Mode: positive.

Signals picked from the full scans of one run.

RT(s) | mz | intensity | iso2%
1050 | 677.616 | 4.3e1 | -
1050 | 643.534 | 3.6e1 | -
1050 | 689.619 | 3.4e1 | -
1050 | 578.519 | 8.9e1 | -
1050 | 624.592 | 8.9e1 | -
1050 | 540.512 | 7.1e1 | -
1050 | 605.539 | 7.0e1 | -
1050 | 158.966 | 6.3e1 | -
1050 | 621.575 | 5.0e1 | -
1050 | 575.491 | 4.3e1 | -
1051 | 552.502 | 8.6e1 | -
1051 | 658.575 | 6.5e1 | -
1051 | 647.578 | 5.4e1 | -
1051 | 627.503 | 3.7e1 | -
1051 | 633.559 | 6.1e1 | -
1051 | 522.467 | 5.3e1 | -
1051 | 700.599 | 5.2e1 | -
1051 | 718.665 | 4.4e1 | -
1051 | 215.118 | 3.7e1 | -
1051 | 705.676 | 3.2e1 | -
1051 | 559.460 | 2.9e1 | -
1052 | 594.548 | 9.0e1 | -
1052 | 630.545 | 7.6e1 | -
1052 | 674.600 | 6.4e1 | -
1052 | 690.622 | 6.0e1 | -
1052 | 560.472 | 5.7e1 | -
1052 | 273.158 | 5.0e1 | -
1052 | 661.578 | 4.9e1 | -
1052 | 520.454 | 4.6e1 | -
1052 | 572.467 | 3.9e1 | -
1052 | 510.473 | 3.3e1 | -
1052 | 652.617 | 6.9e1 | -
1052 | 591.517 | 6.2e1 | -
1052 | 548.481 | 5.8e1 | -
1052 | 672.578 | 5.6e1 | -
1052 | 675.590 | 4.2e1 | -
1052 | 508.449 | 3.9e1 | -
1052 | 732.659 | 3.8e1 | -
1052 | 498.473 | 2.4e1 | -
1052 | 476.388 | 1.8e1 | -
1053 | 618.548 | 8.5e1 | -
1053 | 568.532 | 8.2e1 | -
1053 | 554.518 | 7.5e1 | -
1053 | 582.549 | 7.4e1 | -
1053 | 607.543 | 7.2e1 | -
1053 | 619.548 | 5.6e1 | -
1053 | 338.328 | 5.2e1 | -
1053 | 534.460 | 4.8e1 | -
1053 | 561.471 | 3.6e1 | -
1053 | 673.594 | 3.2e1 | -
1053 | 590.510 | 8.6e1 | -
1053 | 550.494 | 8.2e1 | -
1053 | 582.543 | 7.9e1 | -
1053 | 621.565 | 6.2e1 | -
1053 | 628.526 | 5.7e1 | -
1053 | 680.631 | 5.0e1 | -
1053 | 714.625 | 4.4e1 | -
1053 | 629.526 | 4.4e1 | -
1053 | 600.494 | 4.2e1 | -
1053 | 427.290 | 1.6e1 | -
1054 | 646.579 | 8.3e1 | -
1054 | 596.564 | 8.3e1 | -
1054 | 670.567 | 5.6e1 | -
1054 | 1021.564 | 5.5e1 | -
1054 | 579.521 | 5.2e1 | -
1054 | 549.470 | 4.0e1 | -
1054 | 215.122 | 2.9e1 | -
1054 | 482.429 | 2.3e1 | -
1054 | 524.476 | 5.4e1 | -
1054 | 102.132 | 3.5e1 | -
1054 | 712.634 | 2.4e1 | -
1054 | 415.205 | 2.2e1 | -
1054 | 197.974 | 1.9e1 | -
1054 | 170.096 | 1.9e1 | -
1055 | 593.534 | 6.0e1 | -
1055 | 413.249 | 4.9e1 | -
1055 | 577.493 | 3.8e1 | -
1055 | 961.506 | 2.6e1 | -
1055 | 533.436 | 2.6e1 | -
1055 | 569.815 | 1.5e1 | -
1055 | 660.587 | 7.6e1 | -
1055 | 595.542 | 6.7e1 | -
1055 | 547.448 | 3.4e1 | -
1055 | 611.587 | 2.9e1 | -
1055 | 539.493 | 2.6e1 | -
1055 | 494.435 | 2.2e1 | -
1055 | 756.675 | 1.6e1 | -
1056 | 592.530 | 8.4e1 | -
1056 | 605.526 | 6.4e1 | -
1056 | 229.134 | 3.6e1 | -
1056 | 512.482 | 3.4e1 | -
1056 | 473.198 | 2.8e1 | -
1056 | 105.962 | 4.6e1 | -
1056 | 611.464 | 2.9e1 | -
1056 | 960.489 | 2.2e1 | -
1057 | 686.608 | 3.5e1 | -
1057 | 524.486 | 3.4e1 | -
1057 | 530.808 | 3.0e1 | -
1057 | 734.722 | 6.8e1 | -
1057 | 401.918 | 4.5e1 | -
1057 | 326.868 | 2.7e1 | -
1058 | 624.580 | 6.6e1 | -
1058 | 537.875 | 4.4e1 | -
1058 | 575.487 | 3.7e1 | -
1058 | 656.570 | 3.7e1 | -
1058 | 573.465 | 2.5e1 | -
1058 | 102.098 | 2.2e1 | -
1058 | 662.587 | 8.0e1 | -
1058 | 676.600 | 7.3e1 | -
1058 | 617.513 | 3.9e1 | -
1058 | 600.518 | 3.2e1 | -
1058 | 558.467 | 2.6e1 | -
1059 | 802.724 | 5.5e1 | -
1059 | 741.810 | 5.3e1 | -
1059 | 1045.657 | 2.1e1 | -
1059 | 534.460 | 3.7e1 | -
1059 | 1142.626 | 3.6e1 | -
1059 | 901.645 | 3.5e1 | -
1059 | 486.227 | 2.7e1 | -
1059 | 653.505 | 2.2e1 | -
1059 | 939.695 | 1.8e1 | -
1060 | 674.590 | 6.6e1 | -
1060 | 809.791 | 6.0e1 | -
1060 | 605.854 | 5.5e1 | -
1060 | 688.602 | 5.4e1 | -
1060 | 588.509 | 4.5e1 | -
1060 | 560.478 | 3.7e1 | -
1060 | 731.646 | 2.0e1 | -
1060 | 1042.707 | 9.0e1 | -
1060 | 673.831 | 5.9e1 | -
1060 | 666.764 | 5.3e1 | -
1060 | 1246.659 | 5.3e1 | -
1060 | 554.521 | 5.1e1 | -
1060 | 672.587 | 4.5e1 | -
1060 | 1021.553 | 4.5e1 | -
1060 | 945.757 | 4.5e1 | -
1060 | 1217.699 | 3.2e1 | -
1060 | 1450.599 | 3.0e1 | -
1060 | 530.795 | 3.0e1 | -
1061 | 1110.697 | 6.6e1 | -
1061 | 877.765 | 5.3e1 | -
1061 | 870.708 | 5.1e1 | -
1061 | 589.503 | 3.8e1 | -
1061 | 1314.642 | 3.7e1 | -
1061 | 611.471 | 3.1e1 | -
1061 | 802.714 | 5.5e1 | -
1061 | 621.558 | 5.4e1 | -
1061 | 1178.662 | 4.9e1 | -
1061 | 1246.637 | 4.2e1 | -
1061 | 1210.587 | 3.7e1 | -
1061 | 803.731 | 2.9e1 | -
1061 | 535.463 | 2.7e1 | -
1061 | 431.894 | 2.6e1 | -
1062 | 566.515 | 9.0e1 | -
1062 | 1110.683 | 6.1e1 | -
1062 | 741.823 | 5.5e1 | -
1062 | 607.546 | 5.4e1 | -
1062 | 401.915 | 4.9e1 | -
1062 | 609.423 | 4.4e1 | -
1062 | 822.452 | 4.2e1 | -
1062 | 684.577 | 3.4e1 | -
1062 | 1382.611 | 3.1e1 | -
1062 | 690.634 | 5.8e1 | -
1062 | 642.533 | 4.3e1 | -
1062 | 551.495 | 4.2e1 | -
1062 | 1081.713 | 3.8e1 | -
1062 | 572.473 | 2.9e1 | -
1062 | 623.439 | 2.2e1 | -
1062 | 1217.646 | 1.9e1 | -
1063 | 610.579 | 7.2e1 | -
1063 | 593.530 | 5.7e1 | -
1063 | 1074.635 | 5.5e1 | -
1063 | 600.494 | 3.4e1 | -
1063 | 1022.560 | 3.3e1 | -
1063 | 691.621 | 2.8e1 | -
1063 | 771.784 | 2.6e1 | -
1063 | 976.739 | 1.7e1 | -
1063 | 537.868 | 5.3e1 | -
1063 | 938.691 | 5.1e1 | -
1063 | 625.602 | 3.6e1 | -
1063 | 700.636 | 2.8e1 | -
1063 | 1210.603 | 2.7e1 | -
1063 | 1346.583 | 2.2e1 | -
1063 | 215.118 | 2.2e1 | -
1064 | 660.576 | 7.1e1 | -
1064 | 802.727 | 6.5e1 | -
1064 | 617.525 | 5.8e1 | -
1064 | 587.478 | 3.1e1 | -
1064 | 611.594 | 3.1e1 | -
1064 | 570.559 | 3.0e1 | -
1064 | 573.472 | 2.9e1 | -
1064 | 1076.658 | 2.0e1 | -
1064 | 421.315 | 1.9e1 | -
1064 | 566.524 | 8.5e1 | -
1064 | 644.555 | 7.6e1 | -
1064 | 605.862 | 5.7e1 | -
1064 | 588.499 | 5.6e1 | -
1064 | 540.514 | 5.2e1 | -
1064 | 945.741 | 4.8e1 | -
1064 | 586.491 | 3.5e1 | -
1064 | 742.643 | 2.6e1 | -
1064 | 498.466 | 2.3e1 | -
1064 | 722.709 | 2.1e1 | -
1064 | 705.772 | 2.0e1 | -
1065 | 594.550 | 8.5e1 | -
1065 | 646.568 | 7.9e1 | -
1065 | 656.557 | 5.8e1 | -
1065 | 809.800 | 5.7e1 | -
1065 | 563.485 | 4.5e1 | -
1065 | 574.484 | 4.3e1 | -
1065 | 684.592 | 4.0e1 | -
1065 | 527.388 | 2.3e1 | -
1066 | 578.528 | 8.7e1 | -
1066 | 741.817 | 7.4e1 | -
1066 | 524.479 | 4.7e1 | -
1066 | 273.157 | 3.6e1 | -
1066 | 486.232 | 3.1e1 | -
1066 | 531.407 | 1.9e1 | -
1066 | 564.502 | 7.7e1 | -
1066 | 704.632 | 5.5e1 | -
1066 | 688.607 | 4.9e1 | -
1066 | 628.528 | 4.6e1 | -
1066 | 567.517 | 4.3e1 | -
1066 | 537.470 | 3.7e1 | -
1066 | 547.454 | 2.8e1 | -
1066 | 726.616 | 2.7e1 | -
1066 | 518.430 | 2.3e1 | -
1066 | 509.443 | 2.0e1 | -
1067 | 648.587 | 8.7e1 | -
1067 | 620.560 | 8.6e1 | -
1067 | 610.568 | 8.3e1 | -
1067 | 582.554 | 7.3e1 | -
1067 | 562.485 | 5.8e1 | -
1067 | 536.480 | 5.3e1 | -
1067 | 716.626 | 5.2e1 | -
1067 | 663.606 | 4.8e1 | -
1067 | 673.830 | 4.6e1 | -
1067 | 629.519 | 4.4e1 | -
1067 | 670.575 | 4.2e1 | -
1067 | 586.482 | 3.6e1 | -
1067 | 549.484 | 3.5e1 | -
1067 | 571.464 | 2.7e1 | -
1067 | 523.452 | 2.7e1 | -
1067 | 1045.675 | 2.3e1 | -
1067 | 678.616 | 7.8e1 | -
1067 | 821.473 | 5.0e1 | -
1067 | 601.502 | 4.6e1 | -
1067 | 589.509 | 4.6e1 | -
1067 | 510.466 | 3.5e1 | -
1068 | 618.541 | 8.5e1 | -
1068 | 576.503 | 7.7e1 | -
1068 | 101.076 | 6.7e1 | -
1068 | 672.585 | 5.9e1 | -
1068 | 658.574 | 5.8e1 | -
1068 | 647.574 | 5.3e1 | -
1068 | 774.735 | 1.7e1 | -
1068 | 665.618 | 4.3e1 | -
1069 | 102.513 | 6.7e1 | -
1069 | 190.975 | 5.1e1 | -
1069 | 566.677 | 3.2e1 | -
1070 | 449.233 | 6.3e1 | -
1070 | 137.969 | 5.3e1 | -
1070 | 313.892 | 5.3e1 | -
1070 | 178.993 | 3.1e1 | -
1070 | 155.967 | 2.4e1 | -
1070 | 108.965 | 2.3e1 | -
1071 | 165.985 | 7.0e1 | -
1071 | 304.872 | 4.0e1 | -
1071 | 479.680 | 2.3e1 | -
1071 | 159.963 | 3.7e1 | -
1072 | 130.011 | 3.8e1 | -
1072 | 239.883 | 6.8e1 | -
1073 | 341.792 | 8.4e1 | -
1073 | 254.911 | 7.5e1 | -
1073 | 396.718 | 6.3e1 | -
1073 | 139.469 | 1.9e1 | -
1074 | 131.932 | 7.0e1 | -
1074 | 172.956 | 6.7e1 | -
1074 | 174.953 | 3.4e1 | -
1074 | 293.850 | 2.6e1 | -
1074 | 117.939 | 1.9e1 | -
1074 | 112.962 | 5.2e1 | -
1074 | 446.686 | 2.4e1 | -
1075 | 163.989 | 2.0e1 | -
1075 | 169.978 | 6.0e1 | -
1075 | 102.020 | 2.7e1 | -
1075 | 301.871 | 1.9e1 | -
1075 | 199.986 | 1.8e1 | -
1075 | 294.849 | 1.7e1 | -
1076 | 126.965 | 3.4e1 | -
1076 | 363.769 | 3.0e1 | -
1077 | 114.971 | 6.4e1 | -
1077 | 145.933 | 3.8e1 | -
1077 | 159.967 | 6.4e1 | -
1077 | 246.858 | 5.1e1 | -
1077 | 262.850 | 2.7e1 | -
1077 | 131.974 | 2.4e1 | -
1077 | 137.989 | 2.2e1 | -
1078 | 147.970 | 5.8e1 | -
1078 | 144.985 | 3.4e1 | -
1078 | 117.937 | 2.5e1 | -
1078 | 109.025 | 2.2e1 | -
1078 | 171.991 | 6.6e1 | -
1078 | 143.961 | 4.6e1 | -
1078 | 156.970 | 4.5e1 | -
1078 | 146.978 | 2.7e1 | -
1078 | 125.471 | 1.5e1 | -
1079 | 259.878 | 2.9e1 | -
1079 | 263.854 | 2.7e1 | -
1079 | 110.524 | 3.9e1 | -
1079 | 412.734 | 1.7e1 | -
1079 | 125.475 | 1.6e1 | -
1079 | 206.426 | 1.5e1 | -
1080 | 171.994 | 6.2e1 | -
1080 | 414.724 | 4.9e1 | -
1080 | 158.000 | 3.1e1 | -
1080 | 293.840 | 2.5e1 | -
1080 | 138.995 | 1.7e1 | -
1081 | 158.005 | 3.0e1 | -
1081 | 185.960 | 3.8e1 | -
1081 | 210.923 | 2.8e1 | -
1081 | 576.630 | 1.6e1 | -
1082 | 165.448 | 3.5e1 | -
1082 | 336.839 | 1.7e1 | -
1082 | 146.974 | 1.7e1 | -
1082 | 234.941 | 8.5e1 | -
1082 | 287.881 | 6.0e1 | -
1082 | 310.836 | 3.6e1 | -
1083 | 111.978 | 9.1e1 | -
1083 | 334.855 | 5.6e1 | -
1083 | 386.821 | 1.6e1 | -
1084 | 385.807 | 2.3e1 | -
1084 | 318.783 | 1.6e1 | -
1084 | 223.909 | 2.0e1 | -
1084 | 140.962 | 1.9e1 | -
1085 | 143.964 | 3.5e1 | -
1086 | 183.982 | 2.6e1 | -
1086 | 193.919 | 8.7e1 | -
1087 | 363.776 | 4.1e1 | -
1087 | 241.881 | 3.2e1 | -
1087 | 140.955 | 2.4e1 | -
1088 | 310.841 | 3.6e1 | -
1088 | 304.879 | 2.4e1 | -
1088 | 287.878 | 8.0e1 | -
1088 | 385.796 | 1.5e1 | -
1089 | 111.977 | 8.5e1 | -
1089 | 186.958 | 6.4e1 | -
1089 | 149.960 | 1.6e1 | -
1089 | 114.970 | 6.3e1 | -
1089 | 334.856 | 4.3e1 | -
1090 | 115.971 | 3.9e1 | -
1090 | 408.766 | 3.8e1 | -
1090 | 410.745 | 2.3e1 | -
1091 | 156.969 | 1.8e1 | -
1091 | 139.967 | 7.5e1 | -
1092 | 236.938 | 1.9e1 | -
1093 | 338.828 | 4.2e1 | -
1093 | 143.962 | 5.4e1 | -
1093 | 140.961 | 2.5e1 | -
1094 | 241.876 | 2.3e1 | -
1095 | 310.837 | 2.2e1 | -
1095 | 247.859 | 1.6e1 | -
1095 | 259.879 | 2.6e1 | -
1095 | 126.970 | 2.0e1 | -
1096 | 114.971 | 5.6e1 | -
1096 | 363.778 | 3.0e1 | -
1096 | 318.777 | 2.2e1 | -
1096 | 128.954 | 6.9e1 | -
1096 | 244.864 | 1.9e1 | -
1096 | 156.969 | 1.7e1 | -
1096 | 144.980 | 1.5e1 | -
1097 | 414.722 | 2.5e1 | -
1097 | 117.943 | 2.8e1 | -
1097 | 241.881 | 2.3e1 | -
1098 | 182.978 | 5.8e1 | -
1098 | 263.858 | 3.1e1 | -
1098 | 184.981 | 1.7e1 | -
1100 | 408.765 | 2.8e1 | -
1100 | 338.829 | 2.7e1 | -
1101 | 293.839 | 1.5e1 | -
1102 | 414.720 | 1.9e1 | -
1102 | 112.962 | 2.1e1 | -
1103 | 159.969 | 3.6e1 | -
1105 | 117.940 | 2.9e1 | -
1105 | 117.935 | 2.3e1 | -
1106 | 146.942 | 1.8e1 | -
1106 | 310.833 | 1.7e1 | -
1107 | 182.973 | 4.5e1 | -
1107 | 114.969 | 2.9e1 | -
1107 | 259.877 | 1.8e1 | -
1107 | 186.958 | 4.4e1 | -
1107 | 338.828 | 1.9e1 | -
1108 | 112.964 | 1.6e1 | -
1109 | 193.918 | 3.0e1 | -
1110 | 135.946 | 2.4e1 | -
1111 | 100.939 | 2.1e1 | -
1112 | 143.961 | 5.5e1 | -
1112 | 111.975 | 2.6e1 | -
1113 | 408.773 | 1.7e1 | -
1114 | 114.972 | 2.3e1 | -
